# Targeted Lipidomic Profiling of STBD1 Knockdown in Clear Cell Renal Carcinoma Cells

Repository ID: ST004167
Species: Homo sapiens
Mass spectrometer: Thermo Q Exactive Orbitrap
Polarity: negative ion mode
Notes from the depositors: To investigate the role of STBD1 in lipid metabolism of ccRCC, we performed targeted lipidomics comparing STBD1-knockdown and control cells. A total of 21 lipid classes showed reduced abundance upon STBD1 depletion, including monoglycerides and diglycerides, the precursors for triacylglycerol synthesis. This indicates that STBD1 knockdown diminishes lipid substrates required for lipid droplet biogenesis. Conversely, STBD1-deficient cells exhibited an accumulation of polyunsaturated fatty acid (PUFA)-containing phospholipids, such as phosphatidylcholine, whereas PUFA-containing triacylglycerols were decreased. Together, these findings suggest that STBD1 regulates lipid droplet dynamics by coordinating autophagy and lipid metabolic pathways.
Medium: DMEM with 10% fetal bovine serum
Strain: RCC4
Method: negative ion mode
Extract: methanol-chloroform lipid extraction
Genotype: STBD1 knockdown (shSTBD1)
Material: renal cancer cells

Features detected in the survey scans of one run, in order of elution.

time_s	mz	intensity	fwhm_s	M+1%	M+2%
701	928.519	2.0e4	20	-	-
701	375.878	1.7e4	15	-	-
701	1123.608	1.6e4	7	-	-
701	205.988	1.5e4	15	-	-
701	822.636	1.4e4	10	-	-
703	866.550	1.5e5	11	41	16
703	899.648	1.2e5	11	60	21
703	934.536	9.0e4	18	48	-
703	967.635	7.3e4	11	-	-
703	682.532	6.1e4	8	-	-
703	673.500	5.5e4	8	-	-
703	1002.521	5.1e4	13	54	-
703	902.609	4.3e4	23	-	-
703	856.523	3.5e4	11	53	-
703	924.501	3.1e4	21	-	-
703	248.986	2.9e4	10	-	-
703	1070.509	2.6e4	15	-	-
703	790.533	2.2e4	8	-	-
703	325.863	2.2e4	18	-	-
703	957.607	1.8e4	10	-	-
703	1038.586	1.8e4	8	-	-
703	902.566	1.7e4	11	-	-
703	716.560	1.6e4	8	-	-
703	230.956	1.4e4	39	-	-
703	971.601	1.3e4	10	-	-
703	267.848	1.3e4	15	-	-
703	924.550	1.3e4	8	-	-
703	227.165	1.2e4	11	-	-
704	1192.795	4.2e4	7	-	-
704	1035.622	3.3e4	11	-	-
704	912.595	2.3e4	15	-	-
704	285.909	1.5e4	21	-	-
704	307.852	1.3e4	7	-	-
704	1103.610	1.3e4	12	-	-
706	709.544	1.0e5	10	51	-
706	626.574	2.7e4	7	-	-
706	708.547	2.7e4	7	-	-
706	850.611	2.1e4	10	-	-
706	255.822	1.9e4	31	-	-
706	205.839	1.4e4	12	-	-
708	842.673	1.4e5	8	59	-
708	928.628	9.1e4	16	63	-
708	996.614	5.0e4	20	-	-
708	910.660	3.4e4	7	-	-
708	1022.634	2.7e4	15	-	-
708	889.620	2.2e4	10	-	-
708	936.672	1.8e4	15	73	-
708	666.511	1.6e4	20	-	-
708	883.692	1.6e4	7	-	-
708	726.536	1.5e4	7	-	-
708	257.819	1.5e4	8	-	-
709	769.624	8.8e4	8	47	-
709	1166.779	8.5e4	7	63	-
709	954.643	5.0e4	16	70	29
709	1064.601	2.7e4	23	-	-
709	207.836	1.4e4	8	-	-
709	905.601	1.3e4	7	-	-
709	317.831	1.3e4	10	-	-
709	1129.750	1.2e4	7	-	-
711	816.657	2.9e4	7	-	-
711	570.838	1.3e4	10	-	-
711	299.002	1.3e4	10	-	-
713	1008.713	1.1e5	7	67	54
713	726.626	8.0e4	7	-	-
713	1154.717	6.9e4	7	-	-
713	716.597	6.8e4	8	-	-
714	778.567	1.1e5	8	73	-
714	678.605	9.1e4	7	-	-
714	682.582	8.6e4	7	-	-
714	1494.940	4.9e4	7	111	-
714	972.737	4.8e4	7	-	-
714	997.618	2.6e4	18	-	-
714	1132.586	2.0e4	13	-	-
716	980.618	1.3e5	8	59	54
716	746.571	1.2e5	8	52	-
716	953.590	1.2e5	8	77	-
716	853.672	1.1e5	5	-	-
716	1058.635	1.0e5	8	51	-
716	1060.712	9.7e4	6	82	-
716	939.648	8.4e4	8	53	-
716	706.560	7.1e4	6	40	-
716	984.629	5.9e4	6	-	-
716	1089.564	5.9e4	6	84	-
716	898.697	5.7e4	8	-	-
716	675.496	4.4e4	10	-	-
716	1022.584	4.3e4	10	-	-
716	933.531	4.2e4	8	-	-
716	202.939	3.7e4	16	-	-
716	211.134	3.6e4	46	-	-
716	487.322	3.4e4	13	-	-
716	304.914	3.3e4	15	-	-
716	254.926	2.9e4	20	-	-
716	508.877	2.6e4	16	-	-
716	512.167	2.5e4	90	-	-
716	395.909	1.9e4	16	-	-
717	242.943	1.3e5	13	-	-
717	310.931	1.2e5	15	-	-
717	582.881	1.1e5	169	-	-
717	215.129	7.5e4	259	-	-
717	1291.862	6.2e4	5	-	-
717	674.492	6.1e4	6	-	-
717	943.561	5.9e4	6	66	-
717	248.986	4.3e4	28	-	-
717	672.494	4.2e4	8	-	-
717	474.286	4.1e4	11	-	-
717	453.927	3.9e4	10	-	-
717	300.902	3.8e4	12	-	-
717	249.964	3.3e4	12	-	-
717	322.914	3.2e4	13	-	-
717	440.889	2.9e4	11	-	-
717	207.066	2.4e4	13	-	-
717	203.941	2.4e4	18	-	-
717	1128.698	2.4e4	6	-	-
717	402.885	2.3e4	20	-	-
717	393.894	2.1e4	26	-	-
717	269.176	2.1e4	56	-	-
717	220.147	1.9e4	21	-	-
717	248.955	1.9e4	11	-	-
717	438.874	1.8e4	67	-	-
717	265.951	1.4e4	18	-	-
719	201.940	4.2e4	18	-	-
719	269.155	3.3e4	56	-	-
719	970.593	3.2e4	10	-	-
719	903.610	2.7e4	21	-	-
719	206.942	2.6e4	20	-	-
719	317.952	2.1e4	57	-	-
719	806.630	1.9e4	13	-	-
721	1030.741	8.7e4	6	-	-
721	927.577	8.0e4	6	-	-
721	867.668	8.0e4	6	-	-
721	1002.565	4.3e4	20	65	-
721	769.624	3.9e4	6	-	-
721	1070.553	3.2e4	10	-	-
721	871.627	2.9e4	10	-	-
721	797.605	2.8e4	74	-	-
721	219.087	1.9e4	23	-	-
721	241.108	1.7e4	54	-	-
721	270.216	1.5e4	56	-	-
722	742.576	9.9e4	13	45	-
722	908.561	8.5e4	13	54	-
722	848.617	8.2e4	8	-	-
722	934.578	8.1e4	20	48	-
722	780.594	6.8e4	10	56	26
722	976.549	4.8e4	15	60	-
722	912.671	4.5e4	21	81	-
722	644.599	3.9e4	8	-	-
722	1044.537	3.0e4	13	69	-
722	857.567	2.8e4	13	-	-
722	396.891	2.3e4	118	-	-
722	779.493	1.9e4	7	-	-
722	856.561	1.9e4	8	-	-
724	822.602	1.0e5	8	52	-
724	880.689	8.4e4	7	62	-
724	995.664	8.1e4	13	50	-
724	870.662	4.7e4	10	-	-
724	917.651	3.2e4	12	47	-
724	799.672	3.0e4	8	-	-
724	1064.656	2.4e4	10	-	-
724	306.938	2.1e4	56	-	-
724	1132.643	1.9e4	10	-	-
724	283.265	1.6e4	51	-	-
724	757.595	1.4e4	7	-	-
724	851.663	1.4e4	8	-	-
725	778.566	1.2e5	8	-	-
725	698.510	7.0e4	11	40	90
725	1072.713	5.5e4	7	-	-
725	806.612	4.9e4	8	-	-
725	985.636	2.7e4	21	-	-
725	279.857	2.0e4	12	-	-
725	317.831	1.3e4	13	-	-
727	824.618	7.4e4	13	-	-
727	791.492	2.5e4	7	-	-
727	315.834	1.9e4	44	-	-
729	901.664	4.5e4	12	-	-
729	789.611	4.0e4	7	-	-
729	257.820	1.4e4	12	-	-
729	506.862	1.4e4	13	-	-
729	231.871	1.4e4	20	-	-
729	205.840	1.3e4	12	-	-
730	947.661	4.9e4	7	74	-
732	744.591	3.0e4	13	49	-
732	435.894	1.8e4	15	-	-
732	265.851	1.7e4	12	-	-
734	1221.822	5.9e4	7	71	-
735	1206.810	8.5e4	7	64	27
735	858.625	3.2e4	16	-	-
735	939.688	1.5e4	18	-	-
735	697.544	1.3e4	13	-	-
737	913.667	3.8e4	13	-	-
737	808.625	2.5e4	8	-	-
737	981.652	1.7e4	11	-	-
737	590.903	1.3e4	18	-	-
739	890.608	1.4e5	7	49	-
739	656.576	1.4e5	8	-	-
739	914.646	1.2e5	7	62	-
739	1134.789	9.9e4	6	-	-
739	845.680	9.7e4	11	-	-
739	810.683	9.6e4	8	-	-
739	1384.756	9.1e4	7	75	-
739	754.567	8.8e4	7	-	-
